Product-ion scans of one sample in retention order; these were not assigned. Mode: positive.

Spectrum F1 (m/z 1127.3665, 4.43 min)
{391.1169, 999}
{392.1201, 201}
{409.1255, 147}
{759.2275, 81}
{761.2247, 62}
{760.2330, 38}
{393.1254, 34}
{410.1298, 31}

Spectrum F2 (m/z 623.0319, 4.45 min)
{623.0323, 999}
{540.0060, 748}
{477.9886, 302}
{558.0163, 284}
{475.9941, 155}
{393.9709, 153}
{455.9877, 129}
{415.9738, 116}
{413.9774, 107}
{541.0087, 82}

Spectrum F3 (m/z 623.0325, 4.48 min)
{623.0323, 999}
{540.0066, 837}
{477.9887, 315}
{558.0174, 298}
{393.9702, 173}
{475.9945, 162}
{455.9887, 145}
{541.0086, 104}
{413.9788, 104}
{415.9738, 95}

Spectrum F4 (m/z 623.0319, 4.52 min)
{623.0323, 999}
{540.0069, 735}
{558.0165, 287}
{477.9894, 282}
{475.9947, 166}
{455.9878, 134}
{393.9705, 130}
{541.0128, 93}
{415.9728, 93}
{413.9781, 90}

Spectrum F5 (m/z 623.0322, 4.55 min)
{623.0315, 999}
{540.0062, 851}
{477.9898, 336}
{558.0159, 275}
{475.9937, 169}
{393.9709, 157}
{455.9881, 135}
{541.0098, 105}
{415.9733, 104}
{331.9547, 102}

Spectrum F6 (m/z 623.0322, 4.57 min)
{623.0327, 999}
{540.0063, 877}
{558.0168, 333}
{477.9899, 291}
{475.9949, 218}
{393.9708, 188}
{455.9872, 166}
{415.9742, 130}
{541.0092, 111}
{413.9763, 108}

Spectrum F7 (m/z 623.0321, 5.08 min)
{623.0322, 999}
{540.0065, 812}
{477.9901, 303}
{558.0163, 290}
{475.9934, 182}
{393.9726, 181}
{455.9873, 178}
{415.9728, 124}
{413.9760, 122}
{541.0086, 104}

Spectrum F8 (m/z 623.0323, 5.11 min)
{623.0316, 999}
{540.0063, 892}
{477.9899, 362}
{558.0164, 282}
{475.9948, 201}
{455.9879, 178}
{393.9701, 172}
{413.9791, 141}
{415.9733, 127}
{541.0102, 111}

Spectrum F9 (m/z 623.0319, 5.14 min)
{623.0331, 999}
{540.0064, 985}
{477.9893, 407}
{558.0169, 366}
{475.9942, 254}
{393.9713, 240}
{455.9872, 198}
{413.9774, 158}
{415.9724, 128}
{331.9557, 108}

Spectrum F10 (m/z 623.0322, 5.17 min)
{623.0330, 999}
{540.0060, 843}
{477.9907, 348}
{558.0159, 321}
{475.9937, 185}
{393.9710, 147}
{455.9874, 143}
{413.9777, 138}
{415.9741, 126}
{331.9540, 111}

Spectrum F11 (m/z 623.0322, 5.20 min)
{623.0324, 999}
{540.0064, 937}
{477.9892, 331}
{558.0175, 325}
{475.9946, 206}
{393.9716, 196}
{455.9873, 147}
{413.9757, 122}
{415.9729, 121}
{331.9542, 114}

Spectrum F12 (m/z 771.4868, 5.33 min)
{771.4856, 999}
{413.2585, 27}
{107.9675, 24}
{683.4311, 22}

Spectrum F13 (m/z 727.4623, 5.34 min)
{727.4602, 999}
{337.1045, 43}
{107.9677, 23}
{641.3560, 14}
{137.0568, 11}
{177.0562, 11}
{338.1143, 11}

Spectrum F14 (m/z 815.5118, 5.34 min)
{815.5154, 999}
{107.9673, 71}
{291.2380, 35}
{338.1091, 31}

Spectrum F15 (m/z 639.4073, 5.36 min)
{639.4073, 999}
{107.9686, 11}
{215.0933, 10}
{133.0867, 9}

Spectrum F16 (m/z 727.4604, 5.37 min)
{727.4619, 999}
{337.1096, 113}
{107.9698, 54}
{622.0219, 27}

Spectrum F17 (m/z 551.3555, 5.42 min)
{551.3541, 999}
{363.1693, 112}
{307.1177, 53}
{364.1772, 45}
{155.0721, 25}
{188.0324, 24}

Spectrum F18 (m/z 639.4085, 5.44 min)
{639.4086, 999}
{621.1512, 120}
{622.1615, 64}
{107.9688, 42}
{337.1085, 36}

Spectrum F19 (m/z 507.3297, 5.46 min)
{507.3293, 999}
{107.9671, 144}
{121.0339, 49}

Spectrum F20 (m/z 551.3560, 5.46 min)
{551.3553, 999}
{363.1807, 164}
{307.1107, 104}
{251.0515, 98}
{419.2311, 59}
{176.0594, 51}
{364.1830, 49}
{226.0424, 49}

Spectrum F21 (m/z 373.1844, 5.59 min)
{195.0857, 999}
{153.0380, 365}
{373.1876, 357}
{162.1043, 256}
{139.0210, 204}
{133.1028, 197}
{161.0974, 176}
{196.0922, 171}
{177.0918, 116}
{149.0978, 115}

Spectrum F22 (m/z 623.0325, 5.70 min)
{623.0319, 999}
{540.0060, 914}
{477.9886, 363}
{558.0163, 310}
{475.9936, 203}
{455.9885, 175}
{413.9771, 168}
{415.9729, 164}
{393.9697, 152}
{331.9560, 100}

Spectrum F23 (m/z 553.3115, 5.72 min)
{363.1739, 999}
{307.1094, 528}
{419.2365, 251}
{364.1771, 234}
{251.0491, 153}
{308.1135, 93}
{420.2353, 92}
{475.2959, 57}

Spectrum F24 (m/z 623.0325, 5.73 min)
{623.0314, 999}
{540.0057, 774}
{477.9901, 345}
{558.0170, 309}
{475.9952, 171}
{455.9879, 144}
{393.9704, 144}
{413.9778, 123}
{415.9722, 97}
{351.9594, 74}

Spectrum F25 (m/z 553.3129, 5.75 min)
{363.1728, 999}
{307.1124, 542}
{419.2368, 210}
{251.0500, 166}
{364.1735, 103}
{308.1129, 98}
{420.2363, 74}
{475.2968, 64}
{476.2972, 37}
{107.9674, 33}

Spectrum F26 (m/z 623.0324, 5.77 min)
{623.0320, 999}
{540.0070, 802}
{477.9896, 310}
{558.0186, 269}
{475.9945, 172}
{393.9705, 160}
{455.9890, 139}
{415.9732, 133}
{413.9769, 106}
{541.0090, 92}

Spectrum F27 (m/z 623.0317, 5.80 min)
{623.0323, 999}
{540.0063, 880}
{477.9898, 377}
{558.0170, 328}
{393.9728, 193}
{475.9934, 178}
{455.9881, 137}
{415.9730, 133}
{413.9778, 119}
{331.9556, 99}

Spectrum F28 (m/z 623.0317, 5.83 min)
{623.0322, 999}
{540.0058, 840}
{477.9895, 332}
{558.0168, 293}
{475.9940, 193}
{393.9729, 167}
{455.9875, 150}
{415.9730, 126}
{413.9782, 110}
{541.0084, 100}

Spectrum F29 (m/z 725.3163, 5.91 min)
{219.0663, 999}
{177.0557, 366}
{220.0687, 148}
{145.0284, 90}
{337.1031, 79}
{195.0868, 74}
{393.3000, 39}
{313.0510, 38}
{495.2605, 38}
{307.2664, 37}

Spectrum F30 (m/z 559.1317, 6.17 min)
{559.1292, 999}
{299.0649, 115}
{224.0621, 72}
{223.0660, 60}
{225.0656, 59}
{227.0419, 56}
{301.0614, 50}
{287.0064, 49}
{357.0725, 45}
{300.0665, 44}

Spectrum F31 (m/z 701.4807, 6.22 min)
{701.4839, 999}
{191.1456, 47}
{337.0904, 43}
{560.1399, 43}

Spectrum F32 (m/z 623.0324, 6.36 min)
{623.0317, 999}
{540.0063, 814}
{558.0173, 321}
{477.9902, 304}
{393.9718, 179}
{475.9946, 176}
{455.9888, 150}
{413.9770, 108}
{331.9533, 95}
{415.9746, 94}

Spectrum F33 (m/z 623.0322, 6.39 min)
{623.0322, 999}
{540.0064, 753}
{477.9898, 300}
{558.0176, 251}
{393.9710, 154}
{475.9934, 144}
{455.9877, 130}
{413.9770, 110}
{541.0109, 93}
{415.9753, 87}

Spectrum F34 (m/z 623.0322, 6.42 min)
{623.0317, 999}
{540.0060, 814}
{558.0164, 301}
{477.9894, 294}
{393.9712, 175}
{475.9934, 159}
{455.9887, 151}
{415.9734, 119}
{541.0071, 106}
{413.9778, 105}

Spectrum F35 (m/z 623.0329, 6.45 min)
{623.0320, 999}
{540.0059, 894}
{477.9904, 340}
{558.0168, 299}
{455.9873, 183}
{393.9708, 180}
{475.9944, 180}
{415.9730, 129}
{541.0070, 124}
{413.9786, 119}

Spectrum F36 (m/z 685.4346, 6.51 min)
{685.4373, 999}
{335.1214, 43}
{184.8937, 42}

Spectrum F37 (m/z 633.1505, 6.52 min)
{633.1508, 999}
{357.0684, 221}
{356.0704, 118}
{299.0672, 114}
{358.0699, 94}
{225.0454, 94}
{355.0681, 91}
{225.0634, 90}
{223.0669, 89}
{285.0098, 84}

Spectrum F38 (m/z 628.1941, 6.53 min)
{355.0710, 999}
{223.0648, 613}
{299.0624, 536}
{285.0103, 360}
{356.0724, 326}
{359.0274, 300}
{225.0436, 279}
{371.1001, 186}
{357.0675, 166}
{300.0655, 155}

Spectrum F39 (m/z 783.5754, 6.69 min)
{393.2988, 999}
{413.2674, 621}
{394.3019, 244}
{414.2706, 162}
{301.1418, 51}
{395.3053, 36}

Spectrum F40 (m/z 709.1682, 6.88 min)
{707.1675, 999}
{709.1649, 563}
{356.0748, 76}
{363.0307, 47}
{262.2554, 44}
{301.0621, 40}
{373.0926, 39}
{284.8113, 39}
{361.0293, 38}
{71.0501, 36}

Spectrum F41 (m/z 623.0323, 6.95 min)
{623.0327, 999}
{540.0060, 929}
{477.9892, 367}
{558.0175, 334}
{393.9717, 183}
{455.9875, 174}
{475.9929, 167}
{413.9774, 137}
{415.9729, 131}
{331.9529, 102}

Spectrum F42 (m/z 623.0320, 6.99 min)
{623.0324, 999}
{540.0067, 869}
{477.9898, 365}
{558.0173, 308}
{475.9936, 188}
{393.9711, 186}
{455.9886, 153}
{415.9716, 132}
{413.9774, 121}
{541.0093, 104}

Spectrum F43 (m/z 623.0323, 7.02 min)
{623.0334, 999}
{540.0070, 860}
{477.9898, 327}
{558.0168, 312}
{475.9939, 181}
{393.9719, 159}
{455.9867, 136}
{413.9767, 113}
{541.0073, 110}
{415.9731, 102}

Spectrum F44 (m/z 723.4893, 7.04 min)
{685.4355, 999}
{551.3298, 613}
{607.3934, 585}
{495.2651, 434}
{663.4531, 332}
{686.4364, 260}
{608.3915, 219}
{496.2686, 183}
{552.3326, 178}
{664.4590, 135}

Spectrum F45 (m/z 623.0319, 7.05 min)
{623.0325, 999}
{540.0058, 835}
{477.9892, 390}
{558.0172, 300}
{475.9942, 194}
{393.9715, 162}
{455.9880, 158}
{415.9728, 134}
{413.9774, 127}
{541.0073, 116}

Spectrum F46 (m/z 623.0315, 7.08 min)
{623.0323, 999}
{540.0059, 911}
{477.9886, 354}
{558.0172, 308}
{475.9938, 221}
{455.9882, 169}
{393.9716, 165}
{415.9722, 142}
{413.9780, 127}
{541.0098, 105}

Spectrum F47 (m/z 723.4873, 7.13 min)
{685.4375, 999}
{607.3892, 648}
{551.3303, 617}
{495.2681, 584}
{663.4561, 437}
{686.4401, 337}
{552.3318, 230}
{608.3943, 199}
{664.4544, 179}
{496.2719, 110}

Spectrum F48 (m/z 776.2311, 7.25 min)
{355.0714, 999}
{299.0622, 628}
{359.0287, 449}
{429.0904, 367}
{371.1031, 325}
{223.0634, 321}
{356.0721, 294}
{285.0096, 230}
{360.0276, 195}
{301.0597, 193}

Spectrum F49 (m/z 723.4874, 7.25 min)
{685.4330, 999}
{551.3276, 560}
{495.2653, 408}
{607.3909, 392}
{663.4544, 380}
{686.4377, 349}
{664.4593, 181}
{552.3327, 174}
{608.3940, 171}
{496.2688, 127}

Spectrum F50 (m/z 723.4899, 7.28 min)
{685.4363, 999}
{551.3300, 521}
{607.3923, 444}
{686.4399, 346}
{663.4524, 342}
{495.2675, 338}
{608.3940, 228}
{552.3317, 144}
{664.4568, 111}
{496.2731, 108}

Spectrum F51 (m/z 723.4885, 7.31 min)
{685.4363, 999}
{607.3915, 512}
{551.3298, 467}
{686.4401, 340}
{495.2674, 336}
{663.4533, 314}
{608.3945, 243}
{552.3323, 172}
{496.2735, 139}
{664.4579, 128}

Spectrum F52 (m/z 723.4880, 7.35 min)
{685.4348, 999}
{551.3287, 377}
{607.3911, 361}
{495.2666, 305}
{686.4405, 285}
{663.4539, 245}
{552.3335, 151}
{664.4577, 105}
{608.3914, 99}
{496.2697, 90}

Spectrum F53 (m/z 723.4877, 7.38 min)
{685.4358, 999}
{551.3306, 411}
{607.3897, 388}
{495.2674, 335}
{663.4550, 318}
{686.4401, 286}
{608.3963, 176}
{552.3367, 138}
{664.4577, 122}
{496.2743, 120}

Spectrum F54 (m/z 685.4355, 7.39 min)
{685.4363, 999}
{685.5504, 6}

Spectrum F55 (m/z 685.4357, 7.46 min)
{685.4363, 999}
{683.4307, 6}

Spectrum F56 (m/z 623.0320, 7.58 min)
{623.0331, 999}
{540.0056, 756}
{558.0199, 277}
{477.9896, 271}
{475.9931, 185}
{393.9714, 156}
{455.9877, 137}
{413.9796, 124}
{415.9721, 124}
{331.9576, 84}

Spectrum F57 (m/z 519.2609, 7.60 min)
{519.2628, 999}
{517.3739, 111}
{107.9667, 47}
{132.1036, 47}
{149.0234, 39}
{337.0974, 39}
{155.0700, 36}
{133.1019, 35}
{221.1098, 35}

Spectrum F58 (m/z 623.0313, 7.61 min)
{623.0317, 999}
{540.0067, 896}
{477.9897, 364}
{558.0166, 356}
{475.9954, 198}
{455.9898, 192}
{393.9706, 167}
{413.9761, 132}
{415.9729, 101}
{541.0062, 98}

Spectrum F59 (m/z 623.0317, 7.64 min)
{623.0306, 999}
{540.0060, 819}
{477.9908, 325}
{558.0169, 285}
{475.9955, 172}
{455.9888, 165}
{393.9708, 147}
{413.9808, 129}
{415.9703, 120}
{331.9522, 94}

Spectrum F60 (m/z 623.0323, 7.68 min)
{623.0316, 999}
{540.0060, 857}
{477.9896, 306}
{558.0154, 272}
{475.9949, 134}
{455.9886, 132}
{393.9731, 122}
{415.9734, 109}
{541.0098, 109}
{331.9559, 74}

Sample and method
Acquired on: impact HD
Study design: Stability test of a mixture of 33 dietary reference standards analysed by LC-MS/MS in positive mode. Runs include standard mixture samples, blanks, internal standard and QC runs.
Run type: standard
Material: mixture of 33 dietary reference standards
Project: Mixture of 33 substrates commonly found in diet - Stability test
Accession: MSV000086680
